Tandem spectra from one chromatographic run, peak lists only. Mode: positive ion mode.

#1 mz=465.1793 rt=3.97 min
331.107:4 377.049:3 387.140:65 409.052:40 433.106:100

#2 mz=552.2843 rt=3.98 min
178.232:7 194.047:7 245.243:7 256.126:7 299.896:6 311.127:7 387.191:12 391.794:59 417.118:6 433.153:19 463.506:7 465.175:12 471.761:100 489.770:19

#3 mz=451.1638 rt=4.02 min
331.114:5 339.035:1 377.056:2 387.129:55 395.058:100 395.864:1 433.100:49 434.126:2

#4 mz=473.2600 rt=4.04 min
181.116:3 194.223:3 222.170:3 267.100:4 297.222:3 313.179:5 326.264:2 329.067:2 330.285:3 335.367:7 341.404:3 343.105:3 345.179:2 353.294:10 357.175:5 366.309:4 369.176:3 371.246:4 381.207:2 387.268:5 395.334:2 409.258:100 410.184:21 415.199:13 417.145:24 418.255:2 427.326:5 429.376:3 431.789:8 436.799:3 437.449:10 438.139:3 439.391:2 441.122:4 455.162:51 456.107:3

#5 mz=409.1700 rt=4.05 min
117.010:1 147.020:1 175.015:1 231.078:1 245.094:1 275.068:1 313.120:4 321.029:1 331.130:28 347.080:1 377.091:29 391.107:1 409.175:100

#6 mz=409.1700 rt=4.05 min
331.106:60 352.932:2 377.020:100 391.201:2

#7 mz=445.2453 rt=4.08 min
111.103:4 123.152:6 161.188:12 163.100:3 185.103:11 193.043:5 222.103:14 263.141:4 264.272:3 284.206:5 284.936:12 297.140:9 299.259:19 306.274:3 307.200:4 311.213:4 313.117:28 329.172:6 329.974:9 337.345:19 341.019:7 360.217:16 365.026:3 371.197:12 385.215:35 386.229:7 387.069:25 394.137:9 397.050:3 402.238:6 404.158:5 409.282:11 427.221:99 428.268:49 429.068:100 436.661:26

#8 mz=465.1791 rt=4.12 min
331.156:4 377.117:3 387.199:66 409.132:47 433.169:100

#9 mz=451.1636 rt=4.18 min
331.079:4 339.009:1 377.049:2 387.127:55 393.758:1 395.036:100 432.471:1 433.106:49 434.057:4

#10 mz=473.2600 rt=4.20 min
250.213:3 267.111:4 279.095:2 284.782:3 309.097:3 323.028:3 325.080:2 335.211:2 341.136:2 342.915:4 345.862:3 357.156:4 359.440:2 369.222:2 371.091:9 372.091:3 372.711:2 377.248:4 385.303:3 387.227:4 394.203:2 405.300:2 409.192:100 410.074:16 413.373:7 415.077:11 417.101:27 418.097:3 419.320:6 431.753:7 434.880:5 437.480:13 439.485:3 455.187:43 456.214:10 464.965:4

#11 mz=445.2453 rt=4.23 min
143.108:7 162.960:19 174.898:7 182.941:12 207.060:24 253.258:8 257.189:8 281.019:32 309.102:36 311.138:6 312.987:20 315.135:3 323.022:5 337.312:11 347.826:8 354.048:23 361.053:17 367.427:7 369.184:6 373.200:45 381.888:4 385.097:10 386.923:9 389.159:100 391.378:9 401.394:7 409.219:72 410.215:12 413.270:15 417.107:5 418.111:5 426.160:4 427.228:62 428.185:30 429.034:72 445.241:35

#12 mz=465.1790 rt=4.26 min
331.076:3 377.080:3 387.097:62 409.015:50 433.085:100

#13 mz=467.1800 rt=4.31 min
117.009:5 166.924:2 181.026:2 244.162:2 323.037:3 331.131:13 332.134:26 333.136:73 348.377:2 371.188:10 377.084:6 378.095:10 379.096:30 387.194:6 388.197:2 389.198:58 410.118:5 411.123:15 433.157:6 434.156:8 435.159:100 449.176:7 463.347:2 467.184:78

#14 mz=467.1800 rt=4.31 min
331.233:1 332.168:4 333.149:3 378.060:2 379.074:2 387.178:11 388.208:47 389.167:60 409.142:7 410.115:20 411.113:23 433.175:10 434.171:69 435.144:100

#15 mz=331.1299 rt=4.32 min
83.026:10 101.030:4 174.975:64 180.961:6 227.050:9 231.068:43 243.095:1 275.063:100 276.070:1 301.124:2 313.164:3

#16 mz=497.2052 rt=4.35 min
197.003:12 245.018:1 301.064:3 370.127:1 371.147:2 401.160:47 409.051:2 419.130:100 439.097:1 440.091:5 441.072:7 447.121:24 465.144:59 466.128:6 479.144:27

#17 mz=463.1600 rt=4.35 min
147.117:1 177.031:1 275.008:13 351.039:21 407.102:100 463.164:27

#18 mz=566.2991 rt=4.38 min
162.163:2 181.111:3 184.019:1 197.023:2 213.158:2 233.166:2 290.170:3 305.199:2 332.088:2 363.334:1 377.204:1 392.305:1 409.232:2 436.393:2 451.150:4 462.503:2 465.099:100 466.152:3 481.030:2 493.073:6 497.497:4 498.171:2 502.415:3 503.355:3 504.562:3 506.293:4 507.203:2 508.266:3 510.132:2 521.345:2 530.411:2 534.072:2 547.307:8 548.327:18 549.211:21 557.443:4

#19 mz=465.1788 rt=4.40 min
331.069:5 369.113:1 377.009:2 387.121:65 409.031:28 433.074:100

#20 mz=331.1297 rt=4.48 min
83.018:7 101.010:4 174.947:61 181.026:5 226.996:7 231.032:39 275.018:100 283.155:1 301.205:2 313.076:3

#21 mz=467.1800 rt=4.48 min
113.895:2 117.902:2 181.026:4 188.099:2 189.960:3 224.222:2 233.083:2 278.775:2 323.035:5 324.889:2 331.129:17 332.133:26 333.136:66 357.218:2 371.188:15 377.091:4 378.096:12 379.097:37 387.191:6 388.200:3 389.198:51 398.351:2 411.121:10 433.154:6 434.155:5 435.159:100 449.173:5 461.944:2 465.461:3 467.185:59

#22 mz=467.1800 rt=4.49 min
331.089:2 332.081:3 333.101:3 378.021:2 379.038:2 387.127:11 388.152:44 389.131:63 409.113:9 410.049:17 411.054:20 433.104:10 434.108:67 435.089:100

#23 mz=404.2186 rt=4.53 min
99.045:6 122.986:5 137.125:8 149.102:15 153.182:8 157.066:6 169.148:11 173.031:6 191.894:7 201.068:6 211.107:5 217.905:10 223.022:10 241.195:5 243.020:7 280.877:6 291.186:7 305.790:7 319.029:10 322.020:12 328.158:9 344.181:18 348.157:10 349.059:15 351.087:9 359.153:28 360.365:16 362.776:7 364.293:13 368.993:14 385.352:19 386.379:100 387.176:64 388.996:30 395.694:6 399.011:9

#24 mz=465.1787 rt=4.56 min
331.093:4 369.148:2 377.056:3 387.129:66 409.053:27 433.081:100

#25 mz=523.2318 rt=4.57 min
109.079:2 159.025:1 263.270:2 265.175:2 304.361:2 347.279:2 348.687:1 355.191:1 406.290:3 410.195:1 441.959:3 461.445:2 463.079:1 465.130:100 472.205:1 485.013:3 486.852:5 505.055:8 512.887:1 513.993:5

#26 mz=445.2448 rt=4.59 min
212.014:18 235.122:13 249.115:19 282.272:20 307.374:7 321.248:6 339.121:4 427.271:100 436.693:16

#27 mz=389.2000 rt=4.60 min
175.015:7 176.018:5 177.020:4 231.078:3 232.081:3 233.083:4 275.068:1 276.071:4 277.073:6 331.129:4 332.134:28 333.136:100 389.199:15

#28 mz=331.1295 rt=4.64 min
83.012:9 100.969:4 174.906:63 180.954:6 226.973:8 230.979:44 242.995:1 274.990:100 275.780:1 283.098:1 301.046:2 313.150:2

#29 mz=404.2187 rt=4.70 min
92.941:6 135.998:18 149.125:5 155.048:13 164.190:3 222.987:6 233.037:12 246.284:3 258.172:8 262.219:11 263.193:14 269.991:12 281.316:4 282.296:14 305.036:10 306.847:30 319.368:7 320.209:8 325.225:5 327.289:8 330.144:9 336.074:6 341.370:16 345.413:24 348.141:41 349.134:19 351.318:20 358.434:13 368.311:37 369.254:3 375.323:8 376.433:4 385.391:10 386.435:100 387.266:95 395.850:7

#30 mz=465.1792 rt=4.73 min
181.042:2 285.014:1 331.147:4 369.139:9 376.992:3 387.118:91 409.035:31 415.091:9 433.058:100 447.184:9

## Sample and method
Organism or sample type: Homo sapiens
Mass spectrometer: LTQ Velos ETD
Preparation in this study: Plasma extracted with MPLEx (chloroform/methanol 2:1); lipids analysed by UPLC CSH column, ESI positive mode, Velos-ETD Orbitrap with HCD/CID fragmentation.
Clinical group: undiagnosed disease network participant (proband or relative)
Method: LC-MS/MS lipidomics, positive mode
Material: blood plasma
Title: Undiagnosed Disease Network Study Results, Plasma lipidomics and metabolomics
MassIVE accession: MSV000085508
